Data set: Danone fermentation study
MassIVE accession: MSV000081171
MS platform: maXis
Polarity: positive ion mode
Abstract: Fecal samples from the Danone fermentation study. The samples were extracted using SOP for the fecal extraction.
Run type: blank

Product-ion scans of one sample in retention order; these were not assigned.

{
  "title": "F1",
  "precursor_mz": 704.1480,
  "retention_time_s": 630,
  "peak_mz": [704.146,702.510,702.170,701.596,366.136,365.135,337.103,273.186,203.130,200.119,175.134,117.090,99.080,87.042],
  "height": [44,18,12,10,19,100,9,10,9,14,9,12,8,25]
}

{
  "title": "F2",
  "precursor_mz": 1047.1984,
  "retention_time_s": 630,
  "peak_mz": [1047.204,1045.229,1044.715,1044.225,1042.740,1042.698,1024.700,1024.190,1023.695,997.675,559.529,313.194,233.165,87.042],
  "height": [100,26,19,10,4,3,3,9,7,3,5,3,3,6]
}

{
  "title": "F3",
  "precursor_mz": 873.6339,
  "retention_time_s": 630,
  "peak_mz": [871.584,871.104,870.571,870.396,870.101,561.526,560.519,559.516,496.326,337.108],
  "height": [5,7,6,5,4,9,52,100,4,6]
}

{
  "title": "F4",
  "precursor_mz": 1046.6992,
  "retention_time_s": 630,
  "peak_mz": [1046.702,1044.729,1044.227,1042.748,1042.233,1025.215,1024.705,1024.221,1023.691,902.598,313.193,203.127,171.104,87.042],
  "height": [100,18,20,2,2,3,5,5,6,2,2,4,3,16]
}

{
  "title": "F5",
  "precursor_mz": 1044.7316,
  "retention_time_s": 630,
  "peak_mz": [1042.247,1041.775,1041.717,1025.188,1024.686,1024.192,1023.689,960.126,647.376,341.201,338.097,203.123,117.087,87.043],
  "height": [36,17,19,18,70,45,54,15,16,18,17,16,21,100]
}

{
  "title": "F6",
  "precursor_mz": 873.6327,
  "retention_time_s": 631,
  "peak_mz": [871.935,871.112,870.602,561.519,560.523,559.516,337.108,207.124,87.042],
  "height": [4,4,8,6,33,100,13,5,5]
}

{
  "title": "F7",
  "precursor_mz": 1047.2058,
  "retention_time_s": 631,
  "peak_mz": [1047.204,1045.228,1044.730,1044.628,1044.218,1042.804,1025.708,1025.200,1024.699,1024.195,881.566,175.127,145.075,87.041],
  "height": [100,15,23,3,14,3,3,5,7,6,3,3,3,8]
}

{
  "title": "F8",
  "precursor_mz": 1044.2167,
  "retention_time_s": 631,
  "peak_mz": [1044.230,1042.236,1024.705,1024.202,1023.696,765.500,604.395,429.274,337.103,200.126,175.136,171.023,117.086,87.043],
  "height": [100,40,76,22,28,27,17,19,20,17,24,17,21,50]
}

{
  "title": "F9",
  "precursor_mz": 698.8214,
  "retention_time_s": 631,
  "peak_mz": [696.989,696.471,696.137,695.728,695.477,695.227,559.516,337.111,233.174,226.952,200.117,117.089,87.042,81.030],
  "height": [28,61,28,25,42,71,100,38,24,40,29,47,58,35]
}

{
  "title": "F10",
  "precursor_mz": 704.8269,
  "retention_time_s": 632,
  "peak_mz": [704.831,702.502,366.135,365.134,337.100,286.859,247.829,233.174,229.145,215.150,175.132,117.090,87.043,81.029],
  "height": [27,11,23,100,11,9,13,8,8,9,19,15,36,8]
}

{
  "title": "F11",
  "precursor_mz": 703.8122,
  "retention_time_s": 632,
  "peak_mz": [703.817,702.155,700.475,699.977,698.823,371.239,365.137,305.876,295.863,226.951,203.124,186.124,117.090,87.042],
  "height": [26,16,25,17,12,14,100,19,13,13,16,22,37,55]
}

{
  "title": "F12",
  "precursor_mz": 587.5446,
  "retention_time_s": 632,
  "peak_mz": [587.543,585.517,585.445,584.891,584.398,570.714,451.059,337.102,302.704,273.150,271.129,117.094,115.962,90.975],
  "height": [100,5,4,6,6,4,4,7,6,4,3,4,4,3]
}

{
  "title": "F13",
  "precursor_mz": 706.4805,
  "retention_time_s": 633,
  "peak_mz": [706.480,704.968,704.827,704.487,704.147,703.818,366.140,365.134,244.166,186.123,117.089,99.079,87.042,81.029],
  "height": [100,4,7,17,13,9,12,63,4,7,5,4,11,5]
}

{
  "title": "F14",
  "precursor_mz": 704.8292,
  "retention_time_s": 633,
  "peak_mz": [704.820,699.159,661.451,366.136,365.134,313.197,273.182,233.171,215.142,186.123,175.128,117.089,87.041,81.030],
  "height": [14,6,7,25,100,7,9,11,8,9,6,18,19,11]
}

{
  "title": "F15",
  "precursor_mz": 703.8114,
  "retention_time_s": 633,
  "peak_mz": [703.815,701.396,700.474,699.978,366.139,365.134,337.103,291.215,273.189,233.170,215.145,175.134,117.090,87.041],
  "height": [38,15,12,18,18,100,16,12,14,16,17,16,41,28]
}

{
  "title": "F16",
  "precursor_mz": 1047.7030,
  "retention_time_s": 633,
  "peak_mz": [1047.715,1045.750,1045.672,1045.233,1044.719,1044.657,1044.219,1024.708,1024.200,1023.699,337.101,313.195,117.090,87.044],
  "height": [100,10,2,19,27,4,16,4,3,4,4,2,3,11]
}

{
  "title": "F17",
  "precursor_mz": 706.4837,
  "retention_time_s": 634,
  "peak_mz": [706.482,704.961,704.830,704.475,704.151,703.816,366.135,365.134,267.174,244.166,215.147,175.132,117.091,87.042],
  "height": [100,6,8,18,12,7,11,59,4,7,4,10,5,12]
}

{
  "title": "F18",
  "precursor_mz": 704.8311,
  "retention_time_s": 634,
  "peak_mz": [704.833,702.477,702.435,702.400,366.135,365.135,267.176,244.163,215.141,203.123,186.125,117.090,87.042,81.029],
  "height": [29,7,5,5,10,100,6,10,6,7,11,20,20,15]
}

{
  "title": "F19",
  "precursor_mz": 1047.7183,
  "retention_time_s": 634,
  "peak_mz": [1047.716,1045.750,1045.245,1044.719,1044.226,1024.667,1024.189,1024.135,1023.687,1001.167,903.336,261.161,117.088,87.042],
  "height": [100,11,21,19,16,4,4,3,8,3,4,3,8,10]
}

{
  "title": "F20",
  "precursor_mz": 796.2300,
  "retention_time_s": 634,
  "peak_mz": [794.497,793.493,737.482,563.376,554.378,467.310,447.293,438.788,244.159,233.172,117.092,101.092,99.079,81.030],
  "height": [54,100,20,24,19,19,16,16,22,27,16,24,22,16]
}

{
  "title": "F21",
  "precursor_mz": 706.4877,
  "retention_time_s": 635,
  "peak_mz": [706.481,704.966,704.830,704.482,704.153,703.813,699.479,366.137,365.135,233.178,215.143,117.088,87.043,81.029],
  "height": [100,5,10,15,8,8,4,12,44,4,4,7,5,4]
}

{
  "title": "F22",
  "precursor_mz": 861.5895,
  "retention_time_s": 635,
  "peak_mz": [861.598,859.944,859.620,859.288,858.601,803.542,803.231,802.870,641.439,496.330,175.134,117.089,99.081,87.043],
  "height": [100,24,42,20,13,17,12,9,12,10,13,9,8,7]
}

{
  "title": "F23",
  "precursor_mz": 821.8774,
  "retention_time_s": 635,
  "peak_mz": [821.889,820.232,819.887,819.600,818.898,806.557,803.914,803.543,803.216,802.873,685.438,226.950,200.125,87.042],
  "height": [100,46,26,11,11,10,12,22,19,16,18,13,12,21]
}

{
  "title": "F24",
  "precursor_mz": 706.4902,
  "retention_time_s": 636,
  "peak_mz": [704.975,704.834,704.488,704.153,703.813,679.457,438.285,366.138,365.134,337.102,186.119,175.131,87.043,81.028],
  "height": [8,15,24,18,9,8,8,27,100,8,8,9,6,6]
}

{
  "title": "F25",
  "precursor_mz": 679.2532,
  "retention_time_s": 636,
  "peak_mz": [677.408,663.450,631.396,551.327,439.193,366.138,365.134,338.106,337.101],
  "height": [23,4,4,5,4,23,100,10,49]
}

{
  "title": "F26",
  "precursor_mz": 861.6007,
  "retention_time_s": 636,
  "peak_mz": [861.594,859.938,859.617,859.271,853.584,803.547,803.230,802.891,795.551,554.370,337.110,186.124,99.078,87.041],
  "height": [100,14,33,14,11,14,11,7,7,8,8,9,6,8]
}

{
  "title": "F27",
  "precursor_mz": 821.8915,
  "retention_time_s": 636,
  "peak_mz": [821.887,820.237,819.895,819.266,818.912,818.583,803.901,803.546,803.224,802.890,791.825,621.390,337.103,87.043],
  "height": [100,28,36,17,20,14,11,15,16,45,11,11,14,13]
}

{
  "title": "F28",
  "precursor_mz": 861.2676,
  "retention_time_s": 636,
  "peak_mz": [861.262,859.613,859.544,859.272,858.948,858.569,853.576,804.232,803.891,803.560,803.215,795.550,641.929,559.511],
  "height": [100,25,7,25,9,6,7,7,16,7,9,5,5,6]
}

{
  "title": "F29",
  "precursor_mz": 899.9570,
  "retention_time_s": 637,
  "peak_mz": [899.951,898.317,897.635,896.635,892.328,885.990,879.602,850.065,560.526,559.516,428.305,291.212,117.090,87.042],
  "height": [100,11,9,10,7,7,12,6,13,10,6,6,9,7]
}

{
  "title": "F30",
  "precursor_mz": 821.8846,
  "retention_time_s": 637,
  "peak_mz": [821.885,820.232,819.900,819.598,819.572,818.265,803.903,803.555,803.226,802.892,787.041,337.104,175.128,87.040],
  "height": [100,24,19,11,10,12,12,37,24,11,10,9,11,12]
}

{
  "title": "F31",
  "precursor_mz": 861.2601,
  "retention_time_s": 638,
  "peak_mz": [861.260,859.614,859.273,858.921,858.582,858.292,857.555,803.564,803.214,802.885,679.458,670.445,525.350,117.089],
  "height": [100,18,26,6,10,6,7,6,23,14,6,6,7,6]
}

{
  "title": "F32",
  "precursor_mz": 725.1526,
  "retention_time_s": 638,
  "peak_mz": [725.150,723.611,723.165,722.522,721.494,687.447,686.435,685.438,200.125,115.072,87.043],
  "height": [28,4,8,9,9,8,43,100,5,4,11]
}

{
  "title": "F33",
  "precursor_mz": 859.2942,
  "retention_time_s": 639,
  "peak_mz": [855.751,855.690,803.562,803.229,802.886,795.538,612.409,583.389,554.874,467.314,337.101,233.172,87.042,81.029],
  "height": [34,24,63,100,37,37,43,24,43,57,29,24,29,30]
}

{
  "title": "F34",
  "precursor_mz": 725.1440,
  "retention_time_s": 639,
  "peak_mz": [725.136,723.584,723.500,723.169,722.504,721.500,706.157,705.475,687.436,686.432,685.430,587.551,417.249,175.130],
  "height": [30,7,16,5,12,6,5,5,9,45,100,6,5,4]
}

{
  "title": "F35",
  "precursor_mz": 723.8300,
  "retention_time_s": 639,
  "peak_mz": [721.845,721.567,721.511,720.548,719.978,706.482,686.436,685.432,663.448,445.273,337.102,215.142,175.134,87.040],
  "height": [6,9,24,5,6,7,35,100,12,5,9,7,5,8]
}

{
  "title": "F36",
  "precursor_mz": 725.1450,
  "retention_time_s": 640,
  "peak_mz": [725.147,723.591,723.502,723.430,723.159,723.017,721.512,706.822,687.445,686.438,685.430,475.302,371.240,99.078],
  "height": [63,10,15,5,9,5,5,7,10,38,100,5,6,5]
}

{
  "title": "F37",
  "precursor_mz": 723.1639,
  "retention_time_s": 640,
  "peak_mz": [723.162,721.591,721.505,720.496,720.109,719.993,687.438,686.434,685.430,551.323,355.234,117.089,87.046,81.031],
  "height": [13,7,29,7,7,9,11,43,100,7,8,16,11,10]
}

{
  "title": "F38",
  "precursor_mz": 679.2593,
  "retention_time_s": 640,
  "peak_mz": [677.407,551.330,495.265,367.137,366.138,365.136,338.103,337.104],
  "height": [18,5,4,5,22,100,7,37]
}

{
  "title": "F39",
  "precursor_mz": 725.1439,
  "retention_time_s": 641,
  "peak_mz": [725.154,723.495,723.162,722.516,721.507,706.487,706.143,687.442,686.438,685.438,664.446,663.447,87.042,81.029],
  "height": [100,21,15,15,10,14,9,13,46,91,7,6,21,10]
}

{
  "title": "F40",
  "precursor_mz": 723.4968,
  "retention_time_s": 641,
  "peak_mz": [723.500,721.833,721.492,720.987,720.480,687.448,686.436,685.437,423.279,354.238,313.195,215.145,186.120,175.132],
  "height": [24,12,26,6,7,6,44,100,6,7,12,8,6,8]
}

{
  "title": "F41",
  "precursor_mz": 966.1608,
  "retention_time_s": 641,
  "peak_mz": [966.163,964.177,963.670,963.194,962.658,962.146,961.634,921.629,881.561,803.864,690.497,337.010,101.069,87.043],
  "height": [100,14,21,25,14,21,13,11,11,10,11,10,14,17]
}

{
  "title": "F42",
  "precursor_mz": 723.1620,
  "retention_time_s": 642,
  "peak_mz": [721.590,721.503,720.462,719.540,719.488,686.442,685.433,439.195,345.223,337.097,233.173,203.126,175.130,87.043],
  "height": [11,34,7,9,10,36,100,8,6,10,7,7,12,34]
}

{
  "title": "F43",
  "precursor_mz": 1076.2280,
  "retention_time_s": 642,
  "peak_mz": [1076.220,1074.247,1073.742,1073.247,1054.480,1053.236,1052.726,1047.729,1019.246,934.871,921.082,881.578,261.174,87.043],
  "height": [100,10,18,21,3,6,5,3,3,3,4,4,3,4]
}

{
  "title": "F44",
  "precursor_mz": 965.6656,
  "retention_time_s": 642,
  "peak_mz": [965.662,963.681,963.174,962.634,962.137,961.662,961.151,943.334,943.148,803.208,380.753,337.102,294.934,99.079],
  "height": [100,24,22,9,13,18,42,10,13,12,9,11,10,13]
}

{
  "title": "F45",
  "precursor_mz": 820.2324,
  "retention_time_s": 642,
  "peak_mz": [820.235,818.567,818.239,817.563,817.063,816.557,816.065,803.553,803.191,788.513,685.449,337.102,175.130,87.041],
  "height": [100,67,23,26,30,59,62,19,16,16,23,19,16,27]
}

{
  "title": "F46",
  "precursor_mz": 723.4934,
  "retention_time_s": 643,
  "peak_mz": [723.498,721.568,721.514,720.496,687.434,686.433,685.433,365.135,295.848,287.185,229.141,175.132,117.090,87.042],
  "height": [39,9,26,9,8,32,100,8,10,8,8,10,12,20]
}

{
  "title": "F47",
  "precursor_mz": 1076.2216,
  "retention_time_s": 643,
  "peak_mz": [1076.225,1074.273,1073.821,1073.737,1073.240,1053.748,1053.202,1052.694,992.887,989.171,988.667,802.893,233.166,87.042],
  "height": [100,9,4,17,16,5,5,4,4,5,4,4,5,13]
}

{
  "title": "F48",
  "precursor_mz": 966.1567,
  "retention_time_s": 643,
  "peak_mz": [966.156,964.177,963.672,963.193,962.670,961.648,943.159,942.649,922.622,921.602,612.935,561.381,429.277,226.953],
  "height": [100,15,15,25,10,14,16,9,6,6,7,7,8,6]
}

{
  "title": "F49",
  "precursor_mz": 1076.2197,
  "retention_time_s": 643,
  "peak_mz": [1076.226,1074.252,1073.746,1073.247,1073.058,1072.608,1054.222,1053.716,1053.228,1052.679,1048.241,617.053,175.127,87.043],
  "height": [100,20,27,28,3,3,4,3,4,3,3,3,3,9]
}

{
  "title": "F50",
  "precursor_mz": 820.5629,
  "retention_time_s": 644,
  "peak_mz": [820.575,818.588,816.558,816.061,802.880,797.542,685.431,505.338,423.262,296.195,258.168,203.125,87.043,81.029],
  "height": [100,27,40,17,26,16,19,17,23,15,16,17,30,19]
}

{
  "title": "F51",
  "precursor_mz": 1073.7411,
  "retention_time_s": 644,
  "peak_mz": [1071.760,1071.265,1070.759,1070.306,1070.195,1053.701,1053.230,1052.735,988.649,856.102,411.252,117.091,101.090,87.042],
  "height": [37,43,59,26,29,40,54,52,27,36,32,24,25,100]
}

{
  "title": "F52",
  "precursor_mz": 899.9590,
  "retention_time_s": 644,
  "peak_mz": [899.958,898.333,897.970,897.877,897.672,879.946,815.070,795.543,749.008,670.462,587.540,559.514,216.919,175.132],
  "height": [100,13,8,6,6,6,5,5,5,7,6,12,5,7]
}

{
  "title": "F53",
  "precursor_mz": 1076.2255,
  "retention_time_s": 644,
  "peak_mz": [1076.222,1074.257,1073.745,1073.252,1071.750,1053.695,1052.726,1031.700,391.259,365.129,261.162,215.177,175.133,87.041],
  "height": [100,25,24,13,4,4,3,3,4,3,3,3,4,13]
}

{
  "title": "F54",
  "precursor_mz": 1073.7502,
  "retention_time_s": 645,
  "peak_mz": [1073.754,1071.271,1069.219,1054.762,1053.210,1052.715,1015.687,991.668,893.607,803.452,261.173,233.179,200.121,87.043],
  "height": [100,36,20,22,43,28,18,19,24,21,22,23,47,66]
}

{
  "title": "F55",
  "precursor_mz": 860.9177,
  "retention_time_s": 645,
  "peak_mz": [860.930,859.269,858.963,858.579,858.081,853.571,803.550,803.214,611.399,525.349,467.316,438.286,161.136,117.089],
  "height": [100,24,6,10,8,9,7,13,8,10,8,11,6,7]
}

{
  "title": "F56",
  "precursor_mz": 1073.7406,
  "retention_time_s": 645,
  "peak_mz": [1073.744,1071.775,1071.259,1053.725,1053.220,989.159,899.191,803.571,337.113,226.951,200.120,199.003,175.131,87.042],
  "height": [100,30,25,31,30,24,21,39,27,23,31,22,21,90]
}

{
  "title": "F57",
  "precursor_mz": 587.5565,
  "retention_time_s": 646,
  "peak_mz": [585.547,585.424,585.246,502.965,496.447,446.222,369.142,365.155,312.286,259.056,197.083,139.075,137.134,135.004],
  "height": [69,89,72,89,78,61,81,100,75,61,78,58,58,83]
}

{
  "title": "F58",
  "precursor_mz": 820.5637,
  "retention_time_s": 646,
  "peak_mz": [820.574,818.921,818.579,818.058,817.046,816.546,816.063,802.892,802.823,545.379,409.269,389.271,87.043,81.030],
  "height": [100,49,78,37,34,81,30,47,27,27,26,27,71,54]
}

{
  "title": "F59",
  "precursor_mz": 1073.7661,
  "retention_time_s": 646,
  "peak_mz": [1071.271,1054.215,1053.720,1053.215,1052.718,997.656,989.677,803.211,707.468,649.394,417.252,258.177,87.041,81.033],
  "height": [63,32,63,54,56,36,36,31,31,27,34,27,100,41]
}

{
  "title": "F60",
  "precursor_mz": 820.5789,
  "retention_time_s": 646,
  "peak_mz": [818.588,817.061,816.577,804.475,803.554,803.232,802.870,604.414,261.175,226.954,203.130,133.080,115.072,87.039],
  "height": [100,71,59,29,45,38,33,29,39,35,45,31,34,71]
}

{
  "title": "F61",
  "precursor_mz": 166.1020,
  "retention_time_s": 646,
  "peak_mz": [148.089,125.066,124.087,107.008,84.042,82.019],
  "height": [4,4,100,5,4,4]
}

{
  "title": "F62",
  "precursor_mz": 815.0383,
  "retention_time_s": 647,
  "peak_mz": [815.039,813.055,812.549,812.069,811.675,811.611,811.224,746.986,612.407,439.881,364.920,330.782,257.160,87.042],
  "height": [100,30,48,34,21,14,14,13,14,12,11,11,21,47]
}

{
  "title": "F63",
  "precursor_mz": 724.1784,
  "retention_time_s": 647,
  "peak_mz": [724.174,722.491,721.510,687.450,686.440,685.434,417.251,258.165,233.175,215.145,200.123,117.090,87.042,81.030],
  "height": [51,17,28,18,39,100,14,9,9,8,13,15,61,12]
}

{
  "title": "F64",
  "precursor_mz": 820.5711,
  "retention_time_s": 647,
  "peak_mz": [820.568,818.913,817.057,816.571,806.548,803.211,802.884,337.108,287.685,258.164,203.128,175.133,158.964,87.041],
  "height": [100,40,34,44,25,25,34,25,27,31,24,24,24,51]
}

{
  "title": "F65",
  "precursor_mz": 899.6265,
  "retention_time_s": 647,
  "peak_mz": [899.623,897.967,896.987,879.582,853.591,757.532,670.944,670.456,559.513,554.360,496.329,443.302,389.251,291.217],
  "height": [100,27,8,9,8,6,8,6,11,10,7,7,6,6]
}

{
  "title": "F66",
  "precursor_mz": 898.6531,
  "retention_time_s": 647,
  "peak_mz": [898.652,896.253,895.614,670.455,631.413,612.903,560.523,559.512,554.378,525.351,438.286,337.106,313.199,233.171],
  "height": [87,53,70,45,40,42,54,100,61,50,48,57,50,43]
}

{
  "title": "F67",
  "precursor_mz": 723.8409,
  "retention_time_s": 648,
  "peak_mz": [721.573,721.504,720.984,698.489,686.440,685.432,371.239,337.091,244.169,229.140,200.121,175.135,117.088,87.042],
  "height": [10,35,12,10,40,100,11,11,10,21,21,15,14,46]
}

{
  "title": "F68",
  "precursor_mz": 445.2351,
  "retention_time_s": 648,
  "peak_mz": [445.239,443.333,443.220,401.248,400.241,399.233,391.153,389.170,295.201,259.035,205.107,163.082,158.966,101.072],
  "height": [100,35,6,6,6,11,5,7,6,5,5,6,8,8]
}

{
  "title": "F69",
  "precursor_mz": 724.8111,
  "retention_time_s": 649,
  "peak_mz": [724.811,723.156,723.105,722.501,721.494,718.165,686.433,685.436,325.216,244.163,229.143,215.142,117.088,87.041],
  "height": [100,25,7,12,7,7,32,93,7,17,7,13,15,15]
}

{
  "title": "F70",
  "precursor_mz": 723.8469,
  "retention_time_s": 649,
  "peak_mz": [723.840,721.490,720.481,686.443,685.433,284.880,244.166,233.173,229.137,215.150,145.088,117.091,87.042,81.028],
  "height": [36,19,17,41,100,13,21,13,15,17,14,34,55,16]
}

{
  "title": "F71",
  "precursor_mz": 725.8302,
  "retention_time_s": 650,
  "peak_mz": [725.831,724.173,723.842,723.508,723.150,686.441,685.434,287.186,276.843,233.175,175.134,117.090,87.042,81.029],
  "height": [100,19,15,20,10,20,58,9,8,9,9,12,12,8]
}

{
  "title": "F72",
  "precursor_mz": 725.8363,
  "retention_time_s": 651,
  "peak_mz": [725.829,724.181,723.833,723.498,723.154,722.522,687.441,686.427,685.435,244.162,186.128,117.090,87.042,81.031],
  "height": [100,12,16,7,6,5,7,21,47,5,6,7,16,5]
}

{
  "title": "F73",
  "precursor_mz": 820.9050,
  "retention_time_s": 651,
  "peak_mz": [820.907,819.265,818.579,818.254,818.098,817.531,817.072,803.387,803.220,787.055,778.038,229.140,203.128,87.044],
  "height": [100,38,36,34,31,28,82,26,36,21,22,28,28,22]
}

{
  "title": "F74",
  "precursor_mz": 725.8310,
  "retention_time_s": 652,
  "peak_mz": [725.830,724.163,723.997,723.841,723.495,723.154,686.436,685.433,247.828,215.144,186.122,117.091,87.043,81.029],
  "height": [100,10,7,14,19,10,24,59,10,10,11,12,10,9]
}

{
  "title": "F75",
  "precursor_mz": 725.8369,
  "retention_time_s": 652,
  "peak_mz": [725.830,724.178,723.995,723.844,723.483,723.159,687.447,686.437,685.433,302.208,273.182,186.123,175.128,117.091],
  "height": [100,15,6,13,11,12,5,12,38,4,4,7,5,10]
}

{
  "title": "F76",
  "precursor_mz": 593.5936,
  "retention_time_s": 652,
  "peak_mz": [593.597,591.391,590.402,365.143,328.339,327.343,311.312,310.309,309.326,155.897],
  "height": [53,11,5,5,6,15,25,100,19,4]
}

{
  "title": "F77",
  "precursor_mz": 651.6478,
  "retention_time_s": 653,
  "peak_mz": [648.777,648.434,338.106,337.104],
  "height": [5,11,26,100]
}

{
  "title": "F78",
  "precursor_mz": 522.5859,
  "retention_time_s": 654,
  "peak_mz": [520.575,520.373,519.369,453.008,270.316,264.970,242.119,226.949,216.923,184.896,175.030,160.909,101.067,99.028],
  "height": [100,33,33,44,41,32,32,61,73,42,34,32,54,33]
}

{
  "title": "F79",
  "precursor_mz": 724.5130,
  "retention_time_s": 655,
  "peak_mz": [722.518,721.502,720.512,687.447,686.439,685.432,337.102,325.220,273.180,244.164,233.175,175.131,117.088,87.040],
  "height": [11,15,9,13,30,100,9,10,10,10,13,13,27,15]
}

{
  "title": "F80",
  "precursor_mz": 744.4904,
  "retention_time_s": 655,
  "peak_mz": [744.494,742.834,742.508,741.984,741.493,741.177,725.815,725.493,707.446,371.234,365.139,337.096,175.137,87.042],
  "height": [100,18,31,14,9,10,19,43,10,14,9,15,16,12]
}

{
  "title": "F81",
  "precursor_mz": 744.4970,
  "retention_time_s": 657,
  "peak_mz": [744.496,742.848,742.519,741.518,741.201,725.487,615.585,337.096,294.699,287.187,233.165,117.079,99.079,87.042],
  "height": [100,24,19,16,13,10,8,9,8,8,8,11,10,30]
}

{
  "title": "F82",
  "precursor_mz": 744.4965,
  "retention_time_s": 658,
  "peak_mz": [744.497,742.841,742.510,741.188,725.838,725.499,680.940,360.251,337.103,244.163,229.140,204.128,87.042,81.031],
  "height": [100,23,17,5,9,9,6,5,6,6,9,5,19,11]
}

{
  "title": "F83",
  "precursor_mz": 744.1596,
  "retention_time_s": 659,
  "peak_mz": [744.169,742.513,741.574,741.530,740.853,725.830,725.502,649.430,402.968,337.115,287.187,101.091,87.043,81.028],
  "height": [100,37,11,20,15,13,13,11,11,11,10,11,18,22]
}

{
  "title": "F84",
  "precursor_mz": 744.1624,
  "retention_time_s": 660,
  "peak_mz": [744.162,742.515,741.994,741.510,741.198,737.526,725.804,430.924,287.187,226.950,175.128,157.121,87.042,81.028],
  "height": [100,27,7,9,9,6,8,6,6,8,8,12,18,7]
}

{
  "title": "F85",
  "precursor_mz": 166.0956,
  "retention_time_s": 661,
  "peak_mz": [166.097,125.069,124.086,84.048],
  "height": [85,12,100,4]
}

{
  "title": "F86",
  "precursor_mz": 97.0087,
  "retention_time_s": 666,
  "peak_mz": [97.007,95.011,88.007,87.004,82.996],
  "height": [55,9,15,100,10]
}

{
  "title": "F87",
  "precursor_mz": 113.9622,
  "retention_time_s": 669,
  "peak_mz": [113.963,108.957,100.941,90.946],
  "height": [100,13,13,64]
}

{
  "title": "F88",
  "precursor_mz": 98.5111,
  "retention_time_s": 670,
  "peak_mz": [96.009,95.011,90.947,88.968,88.006,87.003,86.006,78.997,77.999],
  "height": [83,4,9,5,6,100,9,7,12]
}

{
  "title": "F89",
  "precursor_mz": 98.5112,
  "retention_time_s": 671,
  "peak_mz": [97.009,96.126,96.008,90.947,88.001,87.082,87.003,86.005,77.997],
  "height": [22,5,36,7,6,4,100,7,9]
}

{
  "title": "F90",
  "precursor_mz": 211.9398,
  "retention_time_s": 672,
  "peak_mz": [211.939,209.066,206.933,201.047,197.010,193.933,188.925,187.934,172.913,170.913,152.902,149.057,143.998,105.032],
  "height": [100,21,10,11,17,28,62,11,18,42,10,40,12,16]
}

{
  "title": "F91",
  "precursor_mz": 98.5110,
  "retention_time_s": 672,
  "peak_mz": [97.009,96.008,95.008,89.939,89.005,88.004,87.003,86.961,82.995,77.999,76.996],
  "height": [29,80,10,4,7,10,100,5,8,32,6]
}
